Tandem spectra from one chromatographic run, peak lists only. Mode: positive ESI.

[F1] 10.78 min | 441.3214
- large, over 20%: 438.500, 439.504
- small, up to 20%: 158.962, 226.951, 306.891, 315.147, 371.154, 438.233

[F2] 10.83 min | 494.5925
- large, over 20%: 226.951, 362.920, 492.548
- small, up to 20%: 162.864, 162.912, 184.157, 184.889, 217.106, 242.276, 244.944, 280.994, 294.937, 363.790, 378.823, 408.795, 453.787, 460.306, 463.775, 474.804, 491.273, 492.248, 492.302

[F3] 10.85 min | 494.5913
- large, over 20%: 158.962, 226.951
- small, up to 20%: 167.089, 170.162, 188.103, 242.844, 252.873, 282.330, 288.919, 327.871, 362.927, 363.361, 363.790, 429.167, 450.326, 451.796, 453.781, 455.316, 463.792, 491.330, 492.545, 492.798

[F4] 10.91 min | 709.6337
- large, over 20%: 133.079, 141.090, 191.032, 197.977, 226.951, 279.092, 293.937, 295.081, 371.168, 432.927, 464.191, 495.268, 507.134, 551.315, 551.494, 566.895, 574.759, 640.399, 640.435, 665.468, 707.179, 707.471

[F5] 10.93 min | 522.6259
- large, over 20%: 185.890, 216.918, 252.877, 270.314, 271.315, 296.334, 313.078, 320.860, 362.004, 388.852, 393.852, 442.306, 455.308, 456.303, 456.837, 488.330, 519.476, 519.850, 520.328, 520.389, 520.510, 520.576

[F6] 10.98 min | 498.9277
- large, over 20%: 158.962, 226.951, 455.312
- small, up to 20%: 83.105, 175.015, 184.893, 186.167, 204.103, 214.246, 227.947, 285.078, 294.943, 320.858, 362.928, 388.853, 446.141, 495.564, 495.838, 496.257, 496.309, 497.250, 497.387

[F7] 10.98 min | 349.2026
- large, over 20%: 160.132, 213.265, 281.163, 347.121, 347.162, 347.207

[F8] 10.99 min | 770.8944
- large, over 20%: 226.950, 362.923, 430.909, 498.897, 566.886, 634.872, 702.856
- small, up to 20%: 187.026, 226.881, 228.954, 247.208, 294.933, 437.879, 461.031, 489.130, 518.736, 575.889, 600.642, 704.867, 733.468, 755.384, 768.512

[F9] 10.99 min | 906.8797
- large, over 20%: 226.949, 430.913, 634.871, 702.852
- small, up to 20%: 240.238, 362.924, 367.073, 443.911, 474.240, 485.343, 498.898, 503.000, 568.829, 593.275, 625.229, 668.852, 676.772, 734.363, 770.845, 903.565, 903.668, 904.575

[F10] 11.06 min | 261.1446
- large, over 20%: 188.130, 220.875, 259.088, 259.116, 259.280

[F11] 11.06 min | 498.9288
- large, over 20%: 226.949
- small, up to 20%: 129.984, 156.992, 158.964, 184.885, 226.908, 227.954, 229.964, 252.872, 268.302, 271.153, 294.935, 362.927, 363.972, 455.314, 457.126, 458.314, 495.564, 496.301, 496.407, 496.505, 496.573

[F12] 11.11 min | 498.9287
- large, over 20%: 158.963, 226.950, 362.928
- small, up to 20%: 90.976, 218.197, 252.871, 294.934, 388.852, 441.300, 455.311, 456.310, 457.326, 487.997, 495.336, 495.570, 495.690, 496.246, 496.317, 496.379, 496.573, 496.830, 497.262

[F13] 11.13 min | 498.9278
- large, over 20%: 226.951, 362.926
- small, up to 20%: 184.886, 227.952, 294.936, 388.855, 455.313, 495.572, 495.844, 496.572, 496.822

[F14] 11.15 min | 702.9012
- large, over 20%: 226.949, 362.925, 430.911, 498.898, 566.886
- small, up to 20%: 146.115, 158.961, 227.951, 265.960, 294.937, 388.852, 408.884, 431.918, 432.915, 469.923, 634.870, 669.459, 669.963, 699.471, 699.517, 700.565, 701.388

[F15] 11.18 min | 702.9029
- large, over 20%: 226.950, 362.925, 430.913, 498.900
- small, up to 20%: 158.965, 227.952, 294.936, 363.925, 431.919, 432.911, 447.905, 466.190, 524.838, 566.889, 669.464, 669.966, 670.455, 698.969, 699.491, 700.447, 700.514, 701.394

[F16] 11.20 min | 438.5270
- large, over 20%: 79.919, 141.159, 174.100, 185.885, 204.086, 213.118, 232.984, 243.284, 243.940, 251.038, 273.057, 301.215, 303.175, 311.679, 312.185, 319.279, 325.730, 371.031, 371.159, 372.169, 402.263, 406.219

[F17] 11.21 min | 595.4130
- large, over 20%: 134.015, 158.967, 226.953, 252.878, 282.293, 284.126, 284.763, 294.933, 296.331, 324.374, 362.924, 379.211, 456.833, 492.549, 497.279, 525.287, 553.356, 564.840, 591.364, 591.470, 592.669, 593.362

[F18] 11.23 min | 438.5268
- large, over 20%: 122.917, 158.958, 173.130, 186.219, 214.255, 222.113, 267.244, 269.994, 272.981, 300.974, 315.152, 318.365, 330.123, 369.258, 371.165, 372.164, 389.177, 396.435, 406.224, 406.705, 436.078, 436.475

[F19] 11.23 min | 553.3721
- large, over 20%: 497.276, 498.280, 550.625, 551.355
- small, up to 20%: 158.971, 197.977, 217.105, 240.260, 254.290, 268.312, 417.245, 419.740, 430.903, 441.214, 442.215, 497.069, 497.368, 499.281, 550.714, 550.761, 551.627, 551.826

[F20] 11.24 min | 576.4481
- large, over 20%: 307.108, 363.172, 364.168, 475.296, 520.353, 521.356
- small, up to 20%: 158.970, 184.111, 189.163, 265.957, 308.110, 331.100, 371.159, 373.173, 419.225, 487.746, 507.304, 573.344, 573.399, 573.845, 574.344, 574.414

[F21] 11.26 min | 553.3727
- large, over 20%: 497.279, 498.279, 550.627, 551.353, 553.371
- small, up to 20%: 158.962, 184.912, 217.090, 226.249, 259.127, 268.300, 294.934, 440.154, 441.211, 442.222, 458.032, 466.896, 499.274, 510.397, 515.455, 551.036, 551.625

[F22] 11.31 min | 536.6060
- large, over 20%: 130.003, 197.155, 200.945, 231.801, 257.266, 265.955, 266.958, 274.800, 284.297, 285.298, 294.939, 308.815, 310.805, 336.804, 336.925, 356.377, 371.162, 398.158, 406.233, 478.551, 483.519, 533.322

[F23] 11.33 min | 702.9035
- large, over 20%: 226.950, 362.928, 430.915, 498.900, 566.893, 699.517, 700.519
- small, up to 20%: 158.966, 294.934, 301.210, 401.937, 417.264, 431.923, 432.925, 634.870, 663.458, 669.465, 669.977, 670.467, 698.987, 699.429, 701.392

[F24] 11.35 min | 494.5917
- large, over 20%: 226.950, 362.927
- small, up to 20%: 158.966, 166.090, 227.950, 243.284, 294.938, 352.895, 361.706, 363.922, 375.291, 430.913, 447.343, 455.311, 456.315, 456.842, 461.422, 463.772, 471.801, 491.355, 492.299, 492.784

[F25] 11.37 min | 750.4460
- large, over 20%: 709.382, 710.382, 711.383
- small, up to 20%: 158.967, 184.888, 185.896, 226.950, 509.275, 530.888, 542.851, 567.004, 684.428, 693.360, 709.089, 712.381, 712.510, 714.402, 718.995, 746.848, 747.440, 747.858, 748.909

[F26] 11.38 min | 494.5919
- large, over 20%: 226.951, 362.929
- small, up to 20%: 90.974, 128.958, 141.163, 158.961, 242.283, 243.949, 258.292, 287.123, 312.090, 357.150, 357.788, 408.306, 429.164, 436.489, 454.799, 455.307, 463.267, 464.236, 492.263, 492.302

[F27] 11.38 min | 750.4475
- large, over 20%: 226.949, 709.385, 710.381, 711.386
- small, up to 20%: 158.963, 226.894, 227.221, 235.039, 242.918, 243.018, 414.778, 632.439, 655.315, 693.350, 695.358, 701.476, 712.386, 713.393, 746.844, 747.867, 748.012, 748.800

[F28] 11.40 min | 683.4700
- large, over 20%: 150.082, 158.962, 226.951, 228.079, 362.937, 430.913, 498.923, 546.882, 613.339, 614.354, 634.621, 651.572, 681.005, 681.461, 681.550
- small, up to 20%: 263.123, 312.290, 408.260, 616.151, 650.902, 664.457, 679.463

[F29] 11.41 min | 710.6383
- large, over 20%: 145.152, 156.980, 160.140, 200.948, 226.948, 238.256, 243.939, 311.931, 353.097, 362.099, 362.922, 438.136, 439.145, 473.361, 546.975, 591.363, 594.343, 607.391, 664.460, 707.435, 707.474, 708.515

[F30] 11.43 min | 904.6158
- large, over 20%: 158.962, 226.950, 362.925, 430.913, 498.899, 537.238, 566.244, 625.266, 634.875, 702.862, 770.850, 901.724, 902.725
- small, up to 20%: 503.245, 538.251, 565.240, 607.250, 621.477, 626.263, 703.868, 901.439, 902.122

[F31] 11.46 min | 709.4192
- large, over 20%: 157.080, 158.964, 226.955, 245.057, 245.114, 304.976, 307.914, 333.962, 369.806, 371.162, 405.258, 406.213, 420.880, 447.212, 489.696, 495.270, 509.950, 551.324, 641.465, 705.473, 706.501, 707.479

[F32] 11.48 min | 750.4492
- large, over 20%: 709.382, 710.386, 711.381
- small, up to 20%: 693.348, 712.383

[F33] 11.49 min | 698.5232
- large, over 20%: 226.949
- small, up to 20%: 132.988, 158.965, 159.962, 211.046, 359.874, 362.927, 430.918, 445.529, 470.224, 498.899, 556.863, 566.894, 591.422, 629.589, 631.475, 631.888, 669.942, 687.519, 695.444, 696.399, 696.993

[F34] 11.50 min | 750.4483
- large, over 20%: 709.382, 710.384, 711.381, 712.383
- small, up to 20%: 713.379

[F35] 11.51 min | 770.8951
- large, over 20%: 226.951, 430.914, 473.072
- small, up to 20%: 129.988, 142.938, 158.961, 160.965, 206.110, 228.957, 294.944, 362.927, 363.934, 394.209, 447.893, 498.903, 566.888, 567.891, 634.872, 636.903, 660.814, 702.871, 767.469

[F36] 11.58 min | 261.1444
- large, over 20%: 134.927, 172.050, 188.975, 218.103, 232.267, 259.099, 259.281

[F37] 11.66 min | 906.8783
- large, over 20%: 226.951, 362.927, 430.915, 498.908, 566.889, 631.464, 634.876, 635.882, 702.863, 770.845, 903.567, 904.567
- small, up to 20%: 227.954, 294.935, 565.244, 625.258, 626.270, 838.824, 902.728, 903.718, 904.677, 904.718

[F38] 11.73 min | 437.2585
- large, over 20%: 184.908, 210.074, 242.283, 252.872, 253.899, 322.865, 323.134, 343.217, 371.159, 372.161, 394.297, 435.224, 435.290

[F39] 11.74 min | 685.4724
- large, over 20%: 683.431
- small, up to 20%: 156.085, 226.945, 243.942, 310.919, 331.168, 363.250, 387.353, 399.265, 410.837, 460.928, 478.031, 498.907, 550.041, 564.237, 654.746, 663.063, 682.455, 682.544, 682.608, 683.595, 683.612

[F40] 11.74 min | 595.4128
- large, over 20%: 142.058, 158.964, 226.949, 228.951, 254.289, 283.309, 294.932, 303.139, 311.286, 337.658, 368.229, 402.796, 430.911, 456.929, 492.540, 525.286, 532.354, 538.574, 553.443, 554.440, 592.843, 592.882

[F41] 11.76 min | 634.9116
- large, over 20%: 158.962, 226.950, 362.926, 430.913
- small, up to 20%: 158.989, 159.967, 162.017, 188.918, 253.875, 294.936, 415.366, 431.913, 432.920, 454.175, 470.958, 497.918, 498.899, 536.584, 570.479, 588.377, 599.460, 632.470

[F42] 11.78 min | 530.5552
- large, over 20%: 109.067, 179.099, 226.947, 294.960, 397.190, 467.798, 528.555
- small, up to 20%: 133.080, 168.997, 186.078, 243.940, 294.936, 300.882, 326.863, 430.910, 437.038, 451.786, 463.006, 472.376, 495.829, 496.822, 511.380

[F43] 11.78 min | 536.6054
- large, over 20%: 172.174, 200.960, 226.948, 258.286, 265.959, 284.292, 304.897, 310.304, 361.782, 369.221, 372.183, 381.801, 391.936, 453.787, 477.238, 480.081, 492.546, 494.536, 505.340, 520.559, 533.842, 534.435

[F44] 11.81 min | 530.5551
- large, over 20%: 226.946, 319.137, 498.909, 527.299
- small, up to 20%: 158.962, 227.962, 256.963, 261.185, 265.954, 302.188, 347.127, 351.293, 357.163, 362.932, 375.202, 383.217, 392.708, 467.160, 475.404, 493.305, 499.753, 528.529

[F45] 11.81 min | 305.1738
- large, over 20%: 239.056, 303.105, 303.135

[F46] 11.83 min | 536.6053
- large, over 20%: 158.151, 169.190, 226.945, 227.959, 254.284, 265.961, 282.281, 282.312, 284.294, 306.898, 326.370, 353.370, 401.934, 407.256, 410.460, 441.330, 453.776, 492.550, 494.521, 533.476, 533.539, 534.562

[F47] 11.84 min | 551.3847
- large, over 20%: 508.545, 509.542
- small, up to 20%: 178.987, 186.099, 256.263, 270.323, 282.354, 284.289, 298.349, 301.218, 340.364, 369.771, 413.178, 426.225, 464.526, 481.260, 482.268, 509.090, 548.330, 548.506, 549.467, 549.533

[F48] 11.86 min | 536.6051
- large, over 20%: 226.950, 265.964, 266.970, 281.082, 282.320, 284.298, 300.989, 305.192, 362.930, 397.099, 401.932, 445.921, 453.783, 454.787, 494.531, 495.293, 505.300, 532.529, 533.328, 533.563, 533.824, 534.552

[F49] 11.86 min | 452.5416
- large, over 20%: 268.835, 320.861, 324.952, 382.299, 385.171, 391.247, 413.271, 416.767, 423.764, 449.336, 450.246, 450.864

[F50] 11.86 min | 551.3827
- large, over 20%: 508.544, 509.545
- small, up to 20%: 155.063, 158.956, 166.101, 186.086, 254.284, 275.111, 291.157, 327.213, 348.015, 362.926, 439.192, 485.236, 495.483, 504.240, 510.554, 512.033, 521.580, 548.599, 549.330, 549.525

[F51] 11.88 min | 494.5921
- large, over 20%: 158.963, 226.951, 430.917
- small, up to 20%: 90.977, 107.964, 270.277, 270.316, 294.936, 311.145, 333.794, 357.146, 362.924, 401.672, 455.309, 460.738, 462.269, 463.292, 469.792, 492.297, 492.351, 492.516, 493.004

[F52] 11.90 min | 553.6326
- large, over 20%: 508.544, 509.545, 551.356
- small, up to 20%: 137.104, 145.092, 226.951, 268.303, 282.315, 285.315, 312.326, 319.738, 352.804, 401.928, 417.746, 426.221, 484.280, 508.679, 510.550, 513.474, 519.336, 526.276, 551.625

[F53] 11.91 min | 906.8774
- large, over 20%: 226.949, 362.925, 770.853, 903.583
- small, up to 20%: 341.234, 349.284, 363.942, 430.912, 492.261, 498.897, 520.238, 600.514, 628.304, 634.881, 637.255, 702.856, 707.004, 714.773, 771.870, 838.835, 902.722, 904.566

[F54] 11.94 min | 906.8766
- large, over 20%: 226.951, 362.924, 566.885, 634.876, 702.865, 770.844, 903.564, 904.570
- small, up to 20%: 158.965, 265.953, 396.416, 430.171, 430.918, 498.898, 521.266, 568.854, 605.900, 635.874, 768.435, 902.727, 903.724, 904.742

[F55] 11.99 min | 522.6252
- large, over 20%: 141.085, 184.891, 215.078, 216.921, 232.077, 252.864, 269.298, 270.314, 273.133, 275.107, 297.336, 299.341, 353.000, 356.787, 386.177, 390.731, 428.155, 457.293, 515.547, 520.394, 520.550, 520.582

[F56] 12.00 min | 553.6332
- large, over 20%: 508.546, 509.546, 551.350
- small, up to 20%: 111.045, 226.951, 231.822, 240.267, 303.966, 327.338, 344.378, 401.932, 417.238, 425.232, 439.254, 483.269, 497.283, 500.212, 510.548, 511.562, 550.627, 550.852, 551.638

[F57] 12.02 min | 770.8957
- large, over 20%: 158.965, 226.952, 430.914, 498.902, 566.893, 631.467
- small, up to 20%: 90.986, 108.081, 183.079, 197.194, 216.915, 216.959, 362.929, 368.239, 475.316, 574.666, 633.478, 634.876, 703.481, 751.630, 767.447, 768.444

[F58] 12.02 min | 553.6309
- large, over 20%: 508.544, 509.549, 551.352, 551.635
- small, up to 20%: 109.103, 142.936, 147.996, 211.992, 226.948, 320.333, 339.330, 352.892, 354.895, 464.515, 466.520, 482.539, 510.552, 519.332, 550.629, 551.258, 551.492, 551.822

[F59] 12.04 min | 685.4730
- large, over 20%: 226.953, 619.531, 683.439
- small, up to 20%: 214.154, 419.865, 430.901, 467.222, 473.044, 496.282, 498.897, 546.974, 566.898, 575.364, 597.324, 607.466, 614.359, 620.524, 620.924, 623.264, 649.974, 666.050, 681.086

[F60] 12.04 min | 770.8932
- large, over 20%: 158.965, 226.952, 362.927, 430.913, 498.903, 566.890, 634.881
- small, up to 20%: 108.077, 159.967, 167.951, 226.999, 252.871, 291.889, 364.958, 467.816, 469.933, 631.470, 633.481, 702.863, 733.075, 767.446, 767.792

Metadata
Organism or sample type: Cyanobacteria
Instrument: maXis
Preparation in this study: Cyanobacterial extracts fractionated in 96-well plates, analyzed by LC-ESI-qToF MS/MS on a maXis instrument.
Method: LC-ESI-qToF MS/MS, maXis
Data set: Cyanobacteria
Accession: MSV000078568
